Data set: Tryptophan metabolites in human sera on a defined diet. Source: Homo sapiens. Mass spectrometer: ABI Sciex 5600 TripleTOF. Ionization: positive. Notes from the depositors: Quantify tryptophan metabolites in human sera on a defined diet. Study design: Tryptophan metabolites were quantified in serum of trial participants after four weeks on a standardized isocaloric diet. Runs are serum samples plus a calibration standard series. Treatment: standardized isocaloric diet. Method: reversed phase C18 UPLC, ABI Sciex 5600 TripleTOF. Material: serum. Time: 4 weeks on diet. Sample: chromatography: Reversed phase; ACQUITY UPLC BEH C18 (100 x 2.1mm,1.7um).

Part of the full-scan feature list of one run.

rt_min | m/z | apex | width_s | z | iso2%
14.03 | 463.400 | 3.7e2 | 14 | - | -
14.03 | 249.210 | 3.5e2 | 18 | - | -
14.03 | 455.385 | 3.2e2 | 14 | - | -
14.03 | 482.373 | 2.0e2 | 12 | - | -
14.03 | 383.338 | 2.0e2 | 14 | - | -
14.03 | 305.271 | 1.9e2 | 11 | - | -
14.03 | 420.366 | 1.6e2 | 23 | - | -
14.03 | 411.383 | 1.4e2 | 16 | - | -
14.07 | 435.348 | 6.2e2 | 9 | 2 | -
14.07 | 257.204 | 6.0e2 | 14 | - | -
14.07 | 443.863 | 5.3e2 | 9 | 2 | -
14.07 | 253.244 | 3.7e2 | 11 | - | -
14.07 | 226.241 | 2.2e2 | 11 | - | -
14.07 | 325.250 | 8.4e1 | 25 | - | -
14.11 | 401.347 | 2.7e2 | 16 | - | -
14.18 | 276.665 | 5.3e2 | 7 | - | -
14.18 | 409.333 | 1.8e2 | 23 | - | -
14.22 | 465.362 | 4.2e2 | 9 | - | -
14.22 | 240.126 | 2.6e2 | 14 | - | -
14.22 | 276.263 | 2.0e2 | 12 | - | -
14.22 | 422.345 | 1.9e2 | 11 | - | -
14.22 | 413.833 | 1.7e2 | 9 | - | -
14.22 | 217.203 | 1.1e2 | 21 | - | -
14.26 | 313.272 | 6.0e2 | 9 | - | -
14.26 | 411.820 | 5.5e2 | 16 | - | -
14.26 | 371.864 | 5.5e2 | 9 | - | -
14.26 | 399.320 | 5.4e2 | 21 | - | -
14.26 | 446.372 | 5.0e2 | 7 | - | -
14.26 | 381.309 | 4.5e2 | 7 | - | -
14.26 | 402.811 | 3.9e2 | 9 | - | -
14.26 | 381.396 | 3.9e2 | 30 | - | -
14.26 | 439.319 | 3.4e2 | 9 | - | -
14.26 | 488.384 | 3.0e2 | 14 | - | -
14.26 | 476.019 | 2.9e2 | 9 | - | -
14.26 | 396.377 | 2.8e2 | 14 | 1 | -
14.26 | 363.219 | 2.3e2 | 11 | - | -
14.26 | 446.999 | 1.8e2 | 9 | - | -
14.26 | 173.170 | 9.6e1 | 23 | - | -
14.26 | 115.122 | 9.3e1 | 14 | - | -
14.26 | 143.973 | 8.0e1 | 14 | - | -
14.30 | 334.289 | 5.6e2 | 16 | - | -
14.30 | 391.403 | 4.1e2 | 12 | - | -
14.30 | 356.275 | 3.4e2 | 18 | - | -
14.30 | 423.820 | 2.3e2 | 101 | - | -
14.30 | 422.813 | 1.8e2 | 18 | - | -
14.30 | 383.361 | 1.6e2 | 21 | - | -
14.30 | 329.306 | 1.1e2 | 30 | - | -
14.30 | 221.176 | 9.0e1 | 34 | - | -
14.30 | 333.280 | 6.1e1 | 16 | - | -
14.34 | 306.312 | 2.7e2 | 16 | - | -
14.34 | 483.909 | 2.6e2 | 14 | - | -
14.34 | 380.294 | 2.3e2 | 14 | - | -
14.34 | 429.339 | 1.1e2 | 30 | - | -
14.34 | 295.180 | 9.6e1 | 32 | - | -
14.38 | 486.890 | 4.0e2 | 16 | 2 | -
14.41 | 417.387 | 2.3e2 | 14 | - | -
14.41 | 291.263 | 1.5e2 | 14 | - | -
14.41 | 463.355 | 1.5e2 | 14 | - | -
14.45 | 289.674 | 5.9e2 | 11 | - | -
14.45 | 472.886 | 4.2e2 | 16 | - | -
14.45 | 339.340 | 3.5e2 | 21 | - | -
14.45 | 272.698 | 1.9e2 | 11 | - | -
14.45 | 488.045 | 1.5e2 | 14 | - | -
14.45 | 488.395 | 1.0e2 | 23 | - | -
14.45 | 494.052 | 7.6e1 | 23 | - | -
14.53 | 464.373 | 4.7e2 | 16 | 2 | -
14.53 | 291.301 | 4.2e2 | 18 | - | -
14.53 | 245.253 | 3.5e2 | 23 | - | -
14.53 | 453.379 | 2.9e2 | 16 | 2 | -
14.57 | 297.276 | 5.5e2 | 14 | - | -
14.57 | 432.333 | 4.3e2 | 18 | - | -
14.57 | 442.356 | 4.1e2 | 18 | 1 | -
14.57 | 261.176 | 2.8e2 | 16 | - | -
14.57 | 450.872 | 2.7e2 | 16 | - | -
14.57 | 477.376 | 2.6e2 | 23 | - | -
14.57 | 301.249 | 1.9e2 | 30 | - | -
14.57 | 275.192 | 1.7e2 | 18 | - | -
14.57 | 367.341 | 1.7e2 | 74 | - | -
14.57 | 207.196 | 1.6e2 | 9 | - | -
14.57 | 407.287 | 1.4e2 | 16 | - | -
14.57 | 431.867 | 1.2e2 | 14 | - | -
14.57 | 454.383 | 8.7e1 | 16 | - | -
14.57 | 479.041 | 8.7e1 | 18 | - | -
14.61 | 255.259 | 5.7e2 | 9 | - | -
14.61 | 357.320 | 5.3e2 | 9 | - | -
14.61 | 497.397 | 3.5e2 | 16 | - | -
14.61 | 305.280 | 3.1e2 | 28 | - | -
14.61 | 491.355 | 2.9e2 | 18 | - | -
14.61 | 295.227 | 2.3e2 | 11 | - | -
14.61 | 371.144 | 2.3e2 | 9 | - | -
14.61 | 364.325 | 2.2e2 | 14 | - | -
14.61 | 356.232 | 2.0e2 | 9 | - | -
14.61 | 253.156 | 1.3e2 | 16 | - | -
14.61 | 336.167 | 1.2e2 | 14 | - | -
14.61 | 363.295 | 1.1e2 | 46 | - | -
14.61 | 384.872 | 1.1e2 | 23 | - | -
14.61 | 217.203 | 9.4e1 | 37 | - | -
14.61 | 92.044 | 8.9e1 | 37 | - | -
14.64 | 460.384 | 6.2e2 | 14 | - | -
14.64 | 346.311 | 6.1e2 | 21 | - | -
